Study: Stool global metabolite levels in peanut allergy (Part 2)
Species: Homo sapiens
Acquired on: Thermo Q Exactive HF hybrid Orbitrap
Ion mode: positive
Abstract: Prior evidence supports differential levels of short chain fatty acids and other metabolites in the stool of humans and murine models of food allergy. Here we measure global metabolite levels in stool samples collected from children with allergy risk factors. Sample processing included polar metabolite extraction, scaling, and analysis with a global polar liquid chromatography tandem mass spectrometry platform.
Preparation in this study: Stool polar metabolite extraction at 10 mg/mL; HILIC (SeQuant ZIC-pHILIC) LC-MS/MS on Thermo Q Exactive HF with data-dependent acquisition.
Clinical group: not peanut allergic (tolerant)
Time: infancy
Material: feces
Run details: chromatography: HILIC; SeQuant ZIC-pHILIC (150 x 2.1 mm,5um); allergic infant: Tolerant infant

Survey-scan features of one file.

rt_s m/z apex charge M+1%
9 83.0611 2.0e6 1 2
13 100.0763 7.2e5 - -
14 114.0917 1.9e6 1 2
60 144.9823 1.4e6 1 2
60 163.1330 7.5e5 1 3
60 149.1174 7.1e5 1 3
65 80.0502 3.6e6 1 6
119 135.1018 9.9e5 - -
135 128.9537 2.3e6 - -
139 212.0952 3.7e6 1 4
139 168.9462 6.5e5 - -
166 371.3158 1.1e7 1 15
167 388.3424 1.0e7 1 14
169 313.2742 1.2e6 1 11
171 330.3006 6.3e6 1 10
171 293.2481 8.3e5 1 13
171 265.2530 8.0e5 1 14
173 297.2791 3.4e7 1 18
173 332.3160 2.7e7 1 17
173 315.2896 1.1e7 1 7
173 316.2852 8.6e6 1 9
173 299.2583 5.4e6 1 7
173 174.1280 1.9e6 1 8
173 311.2584 9.5e5 1 14
173 295.2638 7.5e5 1 16
173 314.2697 6.5e5 - -
175 318.3005 5.1e6 1 9
175 283.2635 2.9e6 1 11
175 326.3058 1.3e6 1 14
175 309.2428 1.2e6 1 13
175 279.2322 9.7e5 1 16
175 343.2305 7.7e5 1 15
175 344.2797 6.6e5 1 18
177 324.2901 8.5e6 1 9
177 295.2274 3.7e6 1 9
177 330.2645 3.2e6 1 9
177 297.2436 3.0e6 1 9
177 300.2899 2.3e6 1 12
177 327.2538 7.5e5 1 12
178 260.1862 1.2e6 - -
180 404.2072 8.3e6 1 10
180 362.2905 2.7e6 1 11
180 387.1805 1.1e6 1 18
180 332.2806 9.8e5 1 17
182 223.0968 4.3e6 1 6
182 177.0550 1.4e6 1 8
182 329.2152 1.1e6 1 13
183 276.1810 4.1e6 1 5
183 313.2378 2.2e6 1 8
183 376.2698 9.9e5 1 13
183 316.2123 6.8e5 1 9
185 300.1598 4.9e6 1 8
189 199.1809 6.4e5 1 11
191 225.1964 2.5e6 1 7
191 187.1268 1.2e6 - -
191 229.1376 1.1e6 - -
193 246.1703 4.5e6 1 4
193 229.1437 3.7e6 1 5
193 203.1280 1.6e6 1 6
193 220.1548 1.3e6 - -
193 589.3037 8.6e5 1 31
194 348.2747 6.4e6 1 7
196 213.1600 2.1e7 1 9
197 171.1493 1.4e7 1 6
197 210.1128 2.3e6 1 6
200 485.2667 7.0e5 1 31
200 476.3050 6.7e5 - -
202 221.0745 3.0e6 1 9
202 274.1439 2.6e6 1 12
202 432.2807 1.2e6 1 21
202 485.2704 6.5e5 1 33
204 593.3329 3.4e7 1 23
204 388.2544 2.2e6 1 10
204 345.1372 6.4e5 1 25
205 234.1337 4.9e6 1 5
205 309.2062 1.3e6 1 11
207 591.3183 7.5e7 1 37
207 245.1861 2.5e6 1 7
207 344.2281 2.4e6 1 6
207 157.1338 8.7e5 - -
209 424.3062 4.0e6 1 15
209 943.5252 1.3e6 1 47
211 362.2537 3.7e6 1 13
211 300.2017 2.9e6 1 7
213 426.3214 7.8e7 1 26
213 834.6090 5.0e6 1 46
213 373.2739 5.0e6 1 14
213 355.2632 3.7e6 1 16
213 319.1653 2.4e6 1 11
213 256.1754 2.1e6 - -
213 817.5818 1.4e6 1 39
213 434.2566 1.4e6 1 16
213 466.2924 1.2e6 1 26
213 444.2970 8.3e5 1 23
213 311.2217 8.2e5 1 17
213 327.2168 7.3e5 1 21
215 187.1442 8.4e6 1 6
215 231.1705 3.0e6 1 7
215 607.3108 7.0e5 1 44
215 468.3059 6.5e5 1 23
